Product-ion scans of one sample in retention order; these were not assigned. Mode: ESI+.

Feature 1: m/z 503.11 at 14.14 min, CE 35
```text
221.12:8%
281.10:100%
298.52:10%
341.11:14%
389.08:4%
409.06:6%
415.11:28%
483.98:5%
484.95:19%
486.02:3%
493.09:4%
```

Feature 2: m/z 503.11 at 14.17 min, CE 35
```text
221.14:8%
265.08:5%
281.05:100%
298.37:7%
299.02:4%
341.09:13%
389.08:4%
408.99:7%
415.08:33%
466.99:4%
483.88:4%
484.85:25%
485.87:5%
493.90:8%
502.80:5%
```

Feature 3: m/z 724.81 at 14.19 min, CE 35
```text
431.08:39%
579.39:16%
587.92:50%
588.84:52%
609.25:6%
609.85:100%
610.97:92%
628.54:9%
629.92:13%
630.85:21%
677.81:7%
681.06:6%
688.83:7%
689.67:14%
700.85:9%
702.25:7%
706.16:71%
706.91:38%
707.69:10%
708.48:8%
715.30:10%
725.01:14%
```

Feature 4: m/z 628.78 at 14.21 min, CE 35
```text
425.06:34%
492.03:25%
492.92:40%
513.97:57%
514.97:42%
534.04:12%
534.99:41%
568.74:9%
589.81:11%
591.26:10%
592.87:14%
601.29:11%
605.34:9%
608.43:19%
609.77:100%
610.77:71%
611.58:20%
613.06:12%
616.08:19%
616.86:12%
618.96:27%
620.50:8%
```

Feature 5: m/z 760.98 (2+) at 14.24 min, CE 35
```text
430.97:15%
502.37:9%
517.35:21%
518.23:11%
561.49:9%
624.97:38%
628.85:17%
646.64:57%
664.40:10%
666.90:11%
683.56:11%
700.49:13%
701.49:22%
724.64:10%
726.39:10%
739.45:28%
741.13:7%
742.54:100%
743.51:60%
744.41:8%
746.38:17%
760.66:12%
```

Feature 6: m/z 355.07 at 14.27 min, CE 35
```text
267.06:100%
284.87:17%
339.15:5%
```

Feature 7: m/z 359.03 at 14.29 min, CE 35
```text
268.05:6%
269.19:21%
270.07:17%
271.11:9%
287.01:4%
288.04:4%
327.00:9%
329.66:9%
337.63:18%
338.31:6%
341.02:100%
342.08:6%
343.06:4%
349.98:12%
350.92:27%
358.83:6%
```

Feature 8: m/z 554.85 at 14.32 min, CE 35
```text
417.93:15%
419.05:25%
439.99:22%
441.11:36%
460.21:22%
460.93:88%
477.58:24%
478.33:27%
478.98:9%
497.00:10%
497.95:8%
518.26:12%
518.97:9%
523.30:17%
525.61:13%
528.35:8%
536.17:49%
537.01:100%
537.95:10%
544.65:22%
545.46:26%
554.66:8%
```

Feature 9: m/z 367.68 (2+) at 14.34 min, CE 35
```text
337.88:71%
348.92:6%
350.04:12%
350.87:4%
358.88:100%
```

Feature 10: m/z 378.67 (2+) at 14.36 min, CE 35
```text
264.10:3%
282.95:7%
339.88:8%
343.25:7%
348.70:100%
349.39:23%
359.97:24%
360.92:37%
361.87:3%
369.17:6%
369.93:22%
674.40:8%
675.55:3%
734.44:4%
```

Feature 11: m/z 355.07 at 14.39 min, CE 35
```text
267.02:100%
284.89:16%
339.16:4%
```

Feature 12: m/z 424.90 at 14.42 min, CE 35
```text
158.95:100%
330.87:20%
405.46:4%
406.30:13%
407.04:11%
```

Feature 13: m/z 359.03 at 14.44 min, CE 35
```text
264.99:5%
268.10:7%
268.99:13%
269.94:23%
271.02:10%
286.86:6%
326.97:7%
329.62:13%
337.70:13%
338.46:5%
341.01:100%
342.02:7%
350.09:9%
350.73:20%
351.37:6%
358.97:5%
```

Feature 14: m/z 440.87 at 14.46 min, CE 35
```text
158.91:87%
327.25:24%
327.94:59%
346.96:33%
347.93:27%
384.53:19%
393.12:37%
393.79:15%
395.97:16%
399.85:13%
405.86:18%
411.16:23%
421.56:17%
422.78:100%
423.49:85%
424.11:69%
425.05:56%
426.64:26%
431.40:30%
432.50:63%
433.40:54%
440.92:14%
```

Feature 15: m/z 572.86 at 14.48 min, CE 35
```text
346.42:6%
436.79:33%
458.06:22%
459.10:100%
476.44:15%
478.96:39%
515.34:37%
516.60:7%
530.39:11%
535.85:6%
536.87:8%
541.89:9%
550.12:6%
551.21:14%
552.45:6%
553.57:15%
554.34:35%
555.00:97%
555.76:18%
563.36:11%
564.15:6%
572.87:24%
```

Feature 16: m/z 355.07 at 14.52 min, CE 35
```text
267.02:100%
285.00:16%
339.14:4%
```

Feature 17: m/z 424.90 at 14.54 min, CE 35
```text
158.99:100%
311.05:7%
331.03:17%
405.97:12%
406.96:23%
408.09:5%
415.39:7%
```

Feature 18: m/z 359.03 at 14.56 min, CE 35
```text
265.07:4%
267.89:7%
269.00:13%
270.01:28%
271.09:9%
286.99:4%
287.87:4%
327.09:12%
329.83:11%
337.76:21%
341.07:100%
342.04:10%
342.98:5%
350.11:15%
350.76:21%
351.43:9%
358.86:7%
```

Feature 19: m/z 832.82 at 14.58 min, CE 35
```text
425.02:7%
431.14:4%
560.95:9%
696.77:100%
718.01:6%
718.84:14%
738.20:5%
738.93:16%
796.26:3%
808.93:5%
812.25:5%
813.76:4%
814.54:8%
815.22:4%
817.90:4%
```

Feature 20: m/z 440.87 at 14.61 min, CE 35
```text
158.96:100%
305.20:12%
327.12:20%
327.95:25%
345.94:13%
347.24:15%
348.13:14%
363.25:10%
393.03:33%
396.99:19%
398.07:17%
406.07:12%
408.59:11%
410.87:15%
411.76:20%
422.75:97%
423.86:100%
425.03:47%
430.09:11%
431.17:11%
432.32:52%
433.24:24%
```

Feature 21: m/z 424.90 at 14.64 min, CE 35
```text
158.97:100%
310.97:7%
330.96:16%
406.00:8%
406.98:18%
415.51:5%
424.88:3%
```

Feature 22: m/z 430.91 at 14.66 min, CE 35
```text
159.00:69%
209.11:6%
294.95:10%
316.29:4%
317.03:8%
318.93:9%
320.94:18%
336.88:16%
341.06:32%
342.06:100%
343.11:55%
358.60:3%
359.30:8%
359.95:8%
360.84:4%
412.15:7%
412.95:15%
421.95:5%
```

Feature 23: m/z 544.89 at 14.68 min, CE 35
```text
158.98:15%
408.94:5%
429.88:12%
430.95:100%
447.86:8%
450.02:8%
450.94:22%
467.78:4%
468.82:4%
487.35:11%
488.17:4%
499.24:4%
500.74:5%
508.03:6%
508.96:8%
514.60:7%
523.63:4%
526.16:30%
527.07:52%
528.00:7%
535.07:24%
536.00:16%
```

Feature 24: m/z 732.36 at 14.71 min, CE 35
```text
447.36:4%
527.42:6%
586.33:5%
604.47:8%
617.91:12%
712.48:10%
714.37:100%
```

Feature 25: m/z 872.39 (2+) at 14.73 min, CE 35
```text
697.50:8%
714.39:13%
735.58:25%
736.25:25%
739.54:7%
740.67:7%
756.31:34%
757.63:100%
758.75:25%
776.48:15%
777.89:6%
778.84:6%
802.53:5%
827.69:5%
828.59:15%
834.37:7%
841.98:13%
842.83:9%
845.16:10%
852.68:7%
854.02:52%
854.97:25%
```

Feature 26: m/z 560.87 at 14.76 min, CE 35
```text
159.01:56%
275.20:39%
368.33:11%
390.19:14%
414.32:15%
424.50:13%
425.13:55%
446.10:33%
446.96:85%
460.33:10%
466.02:19%
466.97:96%
503.45:20%
510.86:9%
519.90:13%
524.04:16%
525.31:24%
542.22:100%
543.09:87%
550.68:12%
551.59:41%
560.86:9%
```

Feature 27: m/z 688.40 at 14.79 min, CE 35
```text
257.21:12%
275.19:11%
301.19:26%
312.18:10%
368.23:33%
386.25:33%
396.29:22%
403.30:70%
414.24:57%
518.43:13%
524.44:11%
542.32:19%
551.94:10%
559.95:11%
560.56:44%
574.00:29%
651.61:10%
652.59:25%
653.58:17%
669.89:45%
670.61:100%
675.43:10%
```

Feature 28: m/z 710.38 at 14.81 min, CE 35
```text
279.18:5%
297.14:12%
308.24:4%
383.28:4%
425.32:18%
454.30:65%
564.44:43%
573.99:5%
581.87:10%
582.49:100%
595.35:4%
596.05:11%
616.88:4%
673.61:5%
675.55:4%
691.61:4%
692.53:41%
```

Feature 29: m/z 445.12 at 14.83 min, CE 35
```text
309.09:8%
330.92:8%
341.05:24%
351.05:6%
360.33:4%
387.32:18%
408.85:4%
426.89:43%
427.83:4%
429.04:100%
434.74:5%
436.08:14%
```

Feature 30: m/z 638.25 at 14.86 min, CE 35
```text
412.30:5%
438.24:5%
464.18:7%
482.27:29%
523.92:5%
574.61:4%
576.43:12%
577.74:3%
578.43:15%
594.45:25%
602.32:14%
620.31:100%
621.40:5%
```

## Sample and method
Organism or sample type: Homo sapiens
Mass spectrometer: Thermo LTQ XL
Study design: In-gel proteomic characterization of pooled exercise-induced sweat to deepen coverage of the sweat protein content. Pooled sweat was separated on two SDS-PAGE gels with different loading (peptide-based vs protein-based), and gel slices were analysed.
Treatment: exercise on treadmill
Fraction: gel slice J
Material: sweat
Method: gel loaded with 2ug_Protein
Sample: chromatography: Reversed phase; Easy-Spray PepMap 50µm x 150µm, 100Å, 2µm
Title: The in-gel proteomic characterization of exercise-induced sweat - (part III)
